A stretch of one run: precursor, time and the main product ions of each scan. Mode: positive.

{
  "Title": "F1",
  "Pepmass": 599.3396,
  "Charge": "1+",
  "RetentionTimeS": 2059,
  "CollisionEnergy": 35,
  "MZ": [227.0313,240.1185,258.1252,355.0945,356.1694,373.1492,399.3514,456.3535,466.3176,484.2378,552.5516,581.4452,582.3980],
  "I": [7,4,10,3,8,7,2,4,2,100,7,3,5]
}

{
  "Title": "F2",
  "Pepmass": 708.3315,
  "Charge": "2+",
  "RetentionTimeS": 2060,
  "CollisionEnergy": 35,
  "MZ": [313.2144,534.9963,552.4957,600.6362,609.5770,610.5248,625.5033,634.0101,662.3768,690.3511,691.3465,699.9730,777.4510,891.4788,892.5676,1103.5696,1104.5667,1105.6925,1110.5449,1217.5793,1218.6837,1327.5901],
  "I": [5,6,25,10,100,3,5,14,3,3,5,4,4,4,3,50,25,3,3,10,5,3]
}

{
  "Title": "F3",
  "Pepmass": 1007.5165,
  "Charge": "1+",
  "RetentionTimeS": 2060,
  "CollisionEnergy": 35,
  "MZ": [324.2119,342.2638,419.3076,472.1683,518.3792,536.3298,635.4097,664.4575,803.4899,862.5013,864.4263,890.4141,908.4451,971.4463,989.6094,990.6687],
  "I": [3,4,4,3,8,100,6,2,12,3,4,20,2,6,37,4]
}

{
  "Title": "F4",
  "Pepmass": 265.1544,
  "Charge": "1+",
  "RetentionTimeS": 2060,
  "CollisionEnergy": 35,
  "MZ": [118.0053,120.0507,219.0741,247.0459,248.0802],
  "I": [3,100,51,21,6]
}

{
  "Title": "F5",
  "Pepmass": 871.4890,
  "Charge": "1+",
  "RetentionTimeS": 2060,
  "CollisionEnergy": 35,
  "MZ": [331.3293,428.3371,513.3601,523.1064,524.2496,540.8754,541.5028,577.2540,588.0018,643.5491,654.0679,659.5093,701.1395,707.6012,724.5474,725.5302,740.4608,756.7001,795.6522,809.7465,853.4357,854.4659],
  "I": [26,20,49,13,22,36,100,29,13,11,13,13,11,18,19,14,51,18,13,13,77,47]
}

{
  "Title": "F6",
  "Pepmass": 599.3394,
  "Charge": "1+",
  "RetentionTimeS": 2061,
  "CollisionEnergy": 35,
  "MZ": [227.1194,240.0217,244.1619,258.1472,355.1445,356.2393,373.2075,456.3358,466.1895,484.2404,552.6480,581.4982,582.3436],
  "I": [5,4,3,9,3,7,7,3,2,100,8,3,6]
}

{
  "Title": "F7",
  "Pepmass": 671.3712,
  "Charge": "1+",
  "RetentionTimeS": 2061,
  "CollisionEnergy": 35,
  "MZ": [295.1830,313.1796,412.2524,430.3124,431.2603,519.2537,537.2175,554.3485,636.4457,653.4279,654.4020,655.4045],
  "I": [4,7,2,100,20,2,7,6,3,60,34,4]
}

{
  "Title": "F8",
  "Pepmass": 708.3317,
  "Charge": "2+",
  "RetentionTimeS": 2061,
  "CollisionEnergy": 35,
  "MZ": [313.1316,533.3979,534.7719,552.5653,600.5818,609.5875,610.4307,634.1002,659.1535,691.2682,699.7426,777.5129,891.4609,892.6573,1093.4937,1103.5839,1104.5920,1105.5795,1110.5579,1217.6088,1218.5878,1328.6571],
  "I": [6,3,3,25,10,100,2,12,3,5,5,5,4,3,2,54,28,4,2,9,4,3]
}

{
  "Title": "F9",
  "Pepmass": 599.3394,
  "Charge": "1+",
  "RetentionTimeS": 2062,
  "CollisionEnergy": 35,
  "MZ": [227.0606,240.0695,244.0889,258.0643,355.1497,356.2198,373.1744,484.2621,485.2794,486.0738,534.8452,582.3347],
  "I": [5,4,3,10,2,6,8,100,24,2,5,8]
}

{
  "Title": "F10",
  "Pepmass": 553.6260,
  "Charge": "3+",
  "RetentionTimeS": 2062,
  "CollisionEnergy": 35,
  "MZ": [244.2066,357.1946,487.7714,535.0933,536.2119,544.1044,544.9389,731.0832],
  "I": [13,4,100,3,4,2,2,60]
}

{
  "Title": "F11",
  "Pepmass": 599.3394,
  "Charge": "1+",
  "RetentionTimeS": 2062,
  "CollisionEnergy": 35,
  "MZ": [226.0510,227.0839,240.1354,243.9755,258.1510,355.1397,356.2073,371.0995,373.2651,399.2668,456.3291,484.2361,552.6155,581.3397,582.4125],
  "I": [2,6,5,3,9,2,6,3,8,2,3,100,6,2,6]
}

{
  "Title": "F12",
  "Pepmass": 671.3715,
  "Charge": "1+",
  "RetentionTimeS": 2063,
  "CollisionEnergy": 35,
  "MZ": [246.1712,295.1024,313.1835,412.3626,413.3192,430.2953,431.2675,519.1745,537.0638,538.1957,554.3158,555.3366,636.4205,653.4270,654.4141,655.3763],
  "I": [2,2,7,3,3,100,24,2,8,2,6,2,3,59,39,4]
}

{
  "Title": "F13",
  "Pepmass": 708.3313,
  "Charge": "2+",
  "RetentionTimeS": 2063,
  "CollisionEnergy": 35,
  "MZ": [306.2664,313.1761,533.3934,552.5563,600.6437,601.4801,609.5921,610.4289,634.1337,658.8837,662.4251,691.4872,777.4582,891.4739,1006.5618,1103.5427,1104.5999,1105.5406,1110.4871,1217.5426,1218.6183,1327.5320],
  "I": [3,7,3,27,13,3,100,6,15,3,4,5,5,3,3,56,31,5,5,11,8,3]
}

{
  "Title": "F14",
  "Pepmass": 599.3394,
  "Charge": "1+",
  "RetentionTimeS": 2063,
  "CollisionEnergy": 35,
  "MZ": [227.1534,240.1656,244.0611,258.0445,355.2306,356.2049,373.1877,456.2428,467.3552,484.2381,485.3145,521.0206,534.8405,581.5528,582.3558],
  "I": [5,5,4,8,3,6,9,3,2,100,28,2,9,2,6]
}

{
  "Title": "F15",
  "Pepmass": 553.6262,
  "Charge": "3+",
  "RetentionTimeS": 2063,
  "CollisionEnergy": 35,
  "MZ": [244.0773,357.2200,487.7326,488.3469,535.2398,731.0576],
  "I": [8,3,100,5,3,55]
}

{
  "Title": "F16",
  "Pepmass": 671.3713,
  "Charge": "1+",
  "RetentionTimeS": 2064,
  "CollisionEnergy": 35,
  "MZ": [295.2725,313.2197,412.3901,413.4057,430.3141,431.2792,519.1277,536.4125,537.2101,554.2995,636.4774,653.4293,654.3638,655.3667],
  "I": [3,7,3,2,100,17,3,2,7,7,3,61,31,3]
}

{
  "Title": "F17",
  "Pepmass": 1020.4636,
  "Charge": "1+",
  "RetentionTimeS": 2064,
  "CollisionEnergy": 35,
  "MZ": [358.3426,521.2822,603.4247,627.2950,628.2961,645.3471,714.3085,723.8470,724.5509,732.3797,741.3630,742.4362,759.3346,760.3419,777.3652,846.4045,874.4855,887.2968,888.5536,985.4626,1002.5015,1003.4105],
  "I": [9,7,14,5,8,10,7,5,6,9,62,27,100,88,96,64,7,6,5,6,24,16]
}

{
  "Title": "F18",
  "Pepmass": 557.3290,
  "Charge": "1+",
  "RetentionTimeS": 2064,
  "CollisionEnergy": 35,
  "MZ": [199.1048,244.2267,256.1190,274.1456,344.2925,347.2595,373.2859,375.1936,442.2847,482.3142,538.3176,539.3839,547.6636,548.3841],
  "I": [7,4,4,100,2,2,9,3,2,7,4,11,7,5]
}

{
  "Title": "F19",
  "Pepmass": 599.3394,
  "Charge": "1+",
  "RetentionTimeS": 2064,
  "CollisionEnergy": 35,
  "MZ": [227.0872,240.0966,244.1498,258.0452,355.2185,356.2049,373.1793,456.2817,467.2569,484.2268,485.3267,521.0202,534.9464,581.3085,582.3333],
  "I": [5,5,3,9,3,6,9,3,2,100,32,3,13,2,7]
}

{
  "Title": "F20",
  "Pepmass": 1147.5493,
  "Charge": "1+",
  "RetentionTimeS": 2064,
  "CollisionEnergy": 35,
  "MZ": [661.2971,705.3181,740.4282,758.4688,806.4601,869.4148,886.5425,887.4216,903.4301,904.4440,920.8481,921.4838,966.5117,983.4874,984.4541,1000.9131,1001.6010,1094.4886,1111.5667,1112.4292,1129.5449,1130.5780],
  "I": [8,23,20,13,36,50,13,67,18,11,14,62,9,29,10,14,53,10,18,56,100,81]
}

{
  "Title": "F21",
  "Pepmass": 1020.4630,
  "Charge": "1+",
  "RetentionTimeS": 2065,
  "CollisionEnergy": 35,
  "MZ": [358.2752,500.2625,521.2660,603.3665,627.2778,628.2271,629.2867,645.2673,663.4261,714.2809,724.3010,732.3883,741.4244,742.3275,759.3132,760.4029,777.4865,846.3922,874.5820,985.4866,1002.3793,1003.5261],
  "I": [10,6,8,11,7,8,6,11,9,5,12,9,56,34,96,83,100,57,8,9,29,16]
}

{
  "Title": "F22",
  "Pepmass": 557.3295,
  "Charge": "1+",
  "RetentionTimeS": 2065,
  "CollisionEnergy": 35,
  "MZ": [199.0590,244.2173,256.1149,274.2222,373.2458,375.0659,482.2476,513.7220,538.3568,539.3058,547.7202,548.5793],
  "I": [6,3,4,100,10,2,6,2,4,13,4,3]
}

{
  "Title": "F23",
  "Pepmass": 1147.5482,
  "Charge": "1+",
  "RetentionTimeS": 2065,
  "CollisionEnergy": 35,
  "MZ": [590.2704,643.2917,705.3337,740.4156,758.4056,806.3954,851.4070,869.4238,886.4824,887.4561,903.3674,904.4231,920.5428,921.3900,983.5317,984.5083,1001.3807,1094.6038,1111.6504,1112.5598,1129.4836,1130.5996],
  "I": [6,8,21,21,13,31,10,39,9,47,14,6,8,69,23,11,52,7,12,41,100,79]
}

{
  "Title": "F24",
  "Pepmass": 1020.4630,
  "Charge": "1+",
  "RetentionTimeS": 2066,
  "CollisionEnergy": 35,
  "MZ": [358.2106,603.3413,604.2830,646.3015,724.3964,725.3707,732.4174,733.2911,741.3632,742.3701,743.3111,759.3351,760.3693,761.4133,777.3301,778.3458,846.4617,847.4797,875.5552,1002.4164,1003.4554,1004.5662],
  "I": [9,7,6,8,8,6,8,8,29,60,20,52,100,59,50,66,29,37,7,7,30,13]
}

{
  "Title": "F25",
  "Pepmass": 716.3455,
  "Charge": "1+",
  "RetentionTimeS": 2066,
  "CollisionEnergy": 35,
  "MZ": [314.2238,315.3404,385.1316,403.2079,424.3284,425.3809,443.3120,452.1711,500.2770,551.2989,555.5842,558.2797,563.3089,571.3715,581.2827,582.4171,599.3082,600.2849,680.3617,681.3986,698.3839,699.4341],
  "I": [47,4,5,10,5,3,4,14,9,4,3,3,5,5,30,5,100,25,10,4,37,14]
}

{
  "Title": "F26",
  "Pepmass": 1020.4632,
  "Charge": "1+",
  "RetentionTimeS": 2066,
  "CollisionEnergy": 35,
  "MZ": [358.1947,521.1360,603.3075,627.2616,628.3073,645.3608,663.3484,724.4355,732.4404,741.3698,742.3287,759.3428,760.3748,777.4066,846.3627,857.4182,874.4419,887.4824,985.4280,1001.6948,1002.5088,1003.5032],
  "I": [7,11,15,6,8,7,9,8,10,65,31,83,74,100,57,8,8,7,7,6,24,10]
}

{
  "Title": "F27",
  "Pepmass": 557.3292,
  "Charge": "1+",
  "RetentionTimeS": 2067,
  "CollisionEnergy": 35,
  "MZ": [199.0773,256.1650,274.1353,344.2108,373.2979,375.2525,464.2539,482.2975,538.4142,539.3351,547.7070,548.4685],
  "I": [9,3,100,2,8,2,2,5,4,9,3,2]
}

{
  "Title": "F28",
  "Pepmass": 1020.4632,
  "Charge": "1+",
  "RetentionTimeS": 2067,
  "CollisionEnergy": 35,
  "MZ": [464.8962,521.1785,604.2679,629.2547,732.0549,741.3818,742.3616,743.2904,759.4834,760.3981,761.3761,777.3578,778.4529,846.5846,847.4486,858.3553,874.5846,875.5348,986.4359,1002.4264,1003.4216,1004.4263],
  "I": [10,8,11,9,10,33,75,28,52,100,64,62,77,25,60,8,9,8,8,8,27,18]
}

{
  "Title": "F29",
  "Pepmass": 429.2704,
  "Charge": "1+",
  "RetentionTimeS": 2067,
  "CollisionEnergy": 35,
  "MZ": [185.0175,203.1675,227.0331,243.2454,245.1561,257.8504,298.1951,314.2675,331.3819,364.7154,372.3005,395.9402,411.3008,414.2034,419.8682],
  "I": [3,100,3,4,4,3,5,12,6,3,3,4,12,12,17]
}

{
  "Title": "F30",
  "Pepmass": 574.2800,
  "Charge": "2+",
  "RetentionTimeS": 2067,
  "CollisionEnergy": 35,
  "MZ": [261.1302,327.2017,328.2556,390.2116,443.3058,461.0865,503.3184,510.1639,555.4381,556.5626,565.1698,627.2361,645.4145,705.3611,740.3161,758.4711,806.2823,869.4330,886.7744,887.5732,921.4932,1001.5234],
  "I": [26,100,18,15,22,17,69,11,21,67,49,24,72,25,12,30,17,31,15,85,11,25]
}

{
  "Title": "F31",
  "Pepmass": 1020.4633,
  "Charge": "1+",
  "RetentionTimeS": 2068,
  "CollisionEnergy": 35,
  "MZ": [358.3116,521.1359,603.3482,628.5630,645.3622,724.4619,725.3106,732.3353,741.4329,742.3856,743.3483,759.3313,760.3706,761.3303,777.3663,778.3522,846.4321,847.4121,857.4653,874.4362,1002.4703,1003.5211],
  "I": [11,9,9,7,7,6,6,7,50,44,12,66,100,30,81,43,43,37,6,6,17,28]
}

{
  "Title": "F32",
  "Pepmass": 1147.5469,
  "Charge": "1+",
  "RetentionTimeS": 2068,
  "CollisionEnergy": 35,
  "MZ": [590.3452,705.4403,722.3208,740.4572,758.4451,806.3984,869.3519,886.5637,887.5039,903.4468,904.4246,921.4689,966.5817,983.4771,1000.8347,1001.5214,1094.6296,1111.4553,1112.5189,1128.9326,1129.6758,1130.6521],
  "I": [11,22,10,19,18,34,56,12,56,18,14,58,9,34,10,48,10,18,44,22,100,65]
}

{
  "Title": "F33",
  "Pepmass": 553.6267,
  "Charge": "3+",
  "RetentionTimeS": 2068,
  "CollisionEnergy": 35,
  "MZ": [244.1199,357.2387,487.7114,488.7174,536.4809,731.1454],
  "I": [17,6,100,2,2,52]
}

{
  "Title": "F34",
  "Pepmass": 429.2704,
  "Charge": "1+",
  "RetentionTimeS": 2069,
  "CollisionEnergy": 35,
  "MZ": [203.1282,206.1618,217.1016,243.1176,244.1700,272.2768,283.0951,296.9931,312.0362,314.1843,328.2165,332.0739,358.3966,366.2800,389.4732,393.4675,401.2117,403.9287,411.1405,417.3744,419.7878,420.4148],
  "I": [100,13,12,14,28,14,11,12,10,35,21,12,11,28,17,14,11,10,62,10,68,67]
}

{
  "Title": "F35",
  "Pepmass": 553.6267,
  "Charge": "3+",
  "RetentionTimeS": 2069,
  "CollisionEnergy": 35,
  "MZ": [244.1452,357.2082,487.8151,488.5903,731.2260],
  "I": [11,3,100,4,52]
}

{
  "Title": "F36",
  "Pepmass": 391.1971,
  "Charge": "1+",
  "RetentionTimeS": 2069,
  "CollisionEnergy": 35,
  "MZ": [173.0834,316.0795],
  "I": [100,3]
}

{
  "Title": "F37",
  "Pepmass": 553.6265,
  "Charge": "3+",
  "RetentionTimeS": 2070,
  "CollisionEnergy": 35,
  "MZ": [199.0206,244.0779,357.2025,487.8271,488.6109,536.4052,731.1913],
  "I": [2,14,4,100,3,2,54]
}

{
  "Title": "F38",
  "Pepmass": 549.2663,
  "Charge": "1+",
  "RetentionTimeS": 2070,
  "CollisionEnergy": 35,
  "MZ": [313.1672,314.2939,331.2025,332.1990,460.2499,461.2750,476.9897,531.2977,532.3275],
  "I": [8,2,100,17,6,2,2,7,4]
}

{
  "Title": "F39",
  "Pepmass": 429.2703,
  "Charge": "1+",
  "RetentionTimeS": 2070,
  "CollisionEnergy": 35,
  "MZ": [168.9917,203.1295,243.1566,283.0991,297.1647,298.2847,313.2236,314.2353,315.0237,340.1758,347.7857,358.1317,363.3223,367.3320,372.2196,384.9078,396.2766,404.7709,411.2509,414.0500,419.6793,420.3652],
  "I": [5,100,11,5,7,17,7,13,5,7,6,8,6,11,10,6,6,6,24,12,29,47]
}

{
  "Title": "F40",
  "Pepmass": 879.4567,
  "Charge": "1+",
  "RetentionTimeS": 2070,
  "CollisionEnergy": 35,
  "MZ": [324.2970,342.2228,419.3420,518.4480,536.3411,635.5161,675.3565,762.3594,843.5079,861.4151],
  "I": [3,3,3,4,100,4,6,12,7,32]
}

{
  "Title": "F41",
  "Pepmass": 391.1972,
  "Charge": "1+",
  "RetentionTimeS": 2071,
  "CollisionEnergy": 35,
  "MZ": [173.0865,381.6517],
  "I": [100,3]
}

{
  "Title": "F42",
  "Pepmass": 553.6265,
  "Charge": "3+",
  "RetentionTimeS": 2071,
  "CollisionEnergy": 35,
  "MZ": [244.1925,245.2710,357.2112,487.8354,488.7238,536.3521,731.1778],
  "I": [24,2,7,100,4,3,61]
}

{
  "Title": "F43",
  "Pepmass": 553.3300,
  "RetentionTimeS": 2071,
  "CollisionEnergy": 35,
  "MZ": [211.1125,227.0692,244.0764,270.2678,310.2532,333.4066,341.3423,357.2795,407.3269,454.2632,462.7899,486.5082,487.6728,488.3632,534.2664,535.4403,536.4127,544.4641],
  "I": [3,6,100,2,5,2,2,29,6,11,2,3,63,3,3,8,8,3]
}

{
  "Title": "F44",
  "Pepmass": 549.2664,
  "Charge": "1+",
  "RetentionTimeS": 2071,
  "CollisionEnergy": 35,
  "MZ": [313.1899,314.2432,331.1970,332.2929,460.2332,461.2766,531.2729,532.2401,537.5551],
  "I": [8,2,100,23,6,3,9,4,2]
}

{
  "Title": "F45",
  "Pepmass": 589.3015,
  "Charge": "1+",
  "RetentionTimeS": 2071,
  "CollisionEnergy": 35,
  "MZ": [168.9705,221.0287,318.1972,341.2591,369.2627,389.3016,412.1946,413.0677,422.2834,423.3281,440.1619,441.2286,457.2268,458.2993,525.3881,543.5159,553.2919,554.4420,570.3358,571.3745,572.3866,580.4039],
  "I": [3,3,100,2,3,31,10,2,9,4,42,5,7,4,2,2,12,3,36,45,5,3]
}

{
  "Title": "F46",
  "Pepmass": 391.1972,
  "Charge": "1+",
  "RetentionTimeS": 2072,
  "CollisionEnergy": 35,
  "MZ": [172.9865,242.0752,316.1143,373.1654],
  "I": [100,3,3,3]
}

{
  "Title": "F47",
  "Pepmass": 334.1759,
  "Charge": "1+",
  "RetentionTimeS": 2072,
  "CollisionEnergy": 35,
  "MZ": [187.1374,217.0456,245.0542,316.1628,324.2570],
  "I": [35,21,100,8,2]
}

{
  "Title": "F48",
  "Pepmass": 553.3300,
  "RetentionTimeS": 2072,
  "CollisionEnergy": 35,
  "MZ": [227.0749,244.1934,270.2133,310.2838,357.3266,407.2830,454.4033,487.7505,522.7833,534.2973,535.3375,536.4390,543.5259],
  "I": [5,100,4,2,31,4,5,41,2,3,6,7,2]
}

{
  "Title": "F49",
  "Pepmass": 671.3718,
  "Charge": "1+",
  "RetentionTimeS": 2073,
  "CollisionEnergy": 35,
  "MZ": [295.2148,313.2052,412.2550,430.2692,536.7058,537.4252,554.3788,571.0240,579.5444,588.5840,636.6022,653.4006,654.3837,662.1701],
  "I": [3,7,5,100,6,4,6,3,5,2,3,79,13,2]
}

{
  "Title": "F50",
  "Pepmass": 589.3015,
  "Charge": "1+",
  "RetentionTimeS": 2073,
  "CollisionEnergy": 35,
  "MZ": [169.0104,221.1134,318.1859,344.2087,389.2575,395.4367,412.3334,422.2452,423.3041,440.1831,441.1843,457.2277,458.2662,525.2178,552.4796,553.3387,554.3527,570.3806,571.3207,572.2253,576.4179,579.7712],
  "I": [4,3,100,3,31,3,10,9,3,44,5,11,4,3,4,12,3,40,42,6,3,4]
}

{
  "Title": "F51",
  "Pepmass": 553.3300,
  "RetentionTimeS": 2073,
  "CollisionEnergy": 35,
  "MZ": [227.0991,244.1467,310.2499,357.2158,407.2892,454.4224,487.7006,534.2943,535.2576,536.3085,543.9345],
  "I": [3,100,4,28,5,5,38,4,5,7,2]
}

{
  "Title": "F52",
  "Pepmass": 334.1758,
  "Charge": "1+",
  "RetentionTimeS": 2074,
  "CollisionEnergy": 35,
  "MZ": [187.1386,217.0527,245.0168,316.1196],
  "I": [35,24,100,9]
}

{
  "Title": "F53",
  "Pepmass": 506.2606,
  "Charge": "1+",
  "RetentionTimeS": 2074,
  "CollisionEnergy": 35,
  "MZ": [154.9713,279.1293,297.1731,318.1418,325.1833,336.2322,367.0735,367.7732,375.1742,393.2374,403.3021,460.3108,470.2808,488.2971,489.1837,496.8062,497.4456],
  "I": [3,62,5,3,8,100,12,3,8,22,3,17,2,39,2,6,2]
}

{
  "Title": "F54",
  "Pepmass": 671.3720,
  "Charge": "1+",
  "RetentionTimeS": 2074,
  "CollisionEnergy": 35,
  "MZ": [295.1533,313.2827,343.2186,412.2458,430.2944,458.3481,537.2900,554.2969,570.7101,571.4352,579.5478,588.3420,588.9505,636.3900,653.3753,654.3779,661.6542],
  "I": [3,9,3,4,100,5,9,6,6,4,7,4,2,4,80,11,4]
}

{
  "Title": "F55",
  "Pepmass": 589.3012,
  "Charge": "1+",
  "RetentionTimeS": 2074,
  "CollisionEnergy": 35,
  "MZ": [169.0172,318.1993,341.2100,389.1993,412.2438,413.3259,422.3527,423.3511,440.2037,441.2444,457.2195,458.1518,472.2887,525.2756,553.2609,554.2551,570.4300,571.3563,572.3091,576.4871,579.7153,580.6004],
  "I": [3,100,4,28,8,3,7,3,43,7,12,4,2,3,14,2,40,41,7,2,5,3]
}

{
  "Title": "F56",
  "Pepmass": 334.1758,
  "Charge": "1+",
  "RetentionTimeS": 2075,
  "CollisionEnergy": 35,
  "MZ": [187.0273,217.0382,245.0281,316.2386],
  "I": [35,24,100,8]
}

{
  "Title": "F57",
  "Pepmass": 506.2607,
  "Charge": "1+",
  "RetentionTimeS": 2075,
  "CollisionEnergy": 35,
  "MZ": [154.9410,279.1852,297.1047,325.2985,336.1702,367.1912,367.8474,375.1629,393.2682,403.2939,460.3329,488.2602,489.3454,496.7715],
  "I": [3,63,6,6,100,6,3,9,20,4,19,48,3,4]
}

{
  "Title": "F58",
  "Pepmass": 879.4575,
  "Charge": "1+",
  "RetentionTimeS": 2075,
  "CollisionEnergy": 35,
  "MZ": [324.1978,342.2103,419.2462,518.3824,536.4467,635.3762,675.3784,762.4817,843.5038,860.9246,861.5844],
  "I": [3,3,2,6,100,3,5,13,9,6,22]
}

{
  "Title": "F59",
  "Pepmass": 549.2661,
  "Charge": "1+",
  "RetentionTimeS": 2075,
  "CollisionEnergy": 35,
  "MZ": [313.2192,314.1926,331.1705,332.2153,460.2430,461.3016,531.2839,532.2299],
  "I": [8,3,100,21,7,2,9,6]
}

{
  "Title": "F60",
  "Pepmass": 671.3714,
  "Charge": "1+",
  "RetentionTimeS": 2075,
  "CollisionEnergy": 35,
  "MZ": [295.0717,313.2429,343.2811,412.2980,413.2770,430.3855,458.3721,509.4045,519.0609,535.2115,536.3703,537.2262,554.3533,570.8369,579.5548,588.4708,636.4222,653.3951,654.3680,662.2298],
  "I": [3,7,4,4,2,100,4,2,3,2,3,5,7,8,13,10,3,83,9,5]
}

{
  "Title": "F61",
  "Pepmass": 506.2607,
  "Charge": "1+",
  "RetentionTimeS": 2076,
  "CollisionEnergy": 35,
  "MZ": [154.9567,279.2305,297.0630,325.2202,336.2448,367.3962,375.1657,393.2400,403.2812,443.3103,460.2676,488.2902,489.1815],
  "I": [2,56,4,9,100,7,6,20,2,3,16,41,3]
}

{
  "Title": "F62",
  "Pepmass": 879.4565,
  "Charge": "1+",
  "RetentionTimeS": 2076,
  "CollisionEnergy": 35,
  "MZ": [324.2003,342.2833,419.3090,518.3677,536.3557,635.5120,675.3773,762.4007,843.4175,861.4005],
  "I": [2,4,3,7,100,4,4,11,9,25]
}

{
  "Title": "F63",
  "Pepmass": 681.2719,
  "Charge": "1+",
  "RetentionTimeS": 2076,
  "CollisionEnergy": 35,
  "MZ": [371.0806,391.6768,392.3054,399.0477,417.2087,431.1471,449.3047,500.2668,518.1459,528.2078,534.3350,536.2206,546.2901,564.2672,582.3917,592.2680,602.5503,617.1995,635.3409,645.2148,662.4637,663.3420],
  "I": [4,5,14,11,9,5,7,7,8,6,14,4,23,100,12,5,5,6,7,6,5,22]
}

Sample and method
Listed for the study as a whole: food metagenome, blank sample
Acquired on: LTQ-FT (Thermo Fisher Scientific)
Sample: food: Natto; organism: food metagenome
Study: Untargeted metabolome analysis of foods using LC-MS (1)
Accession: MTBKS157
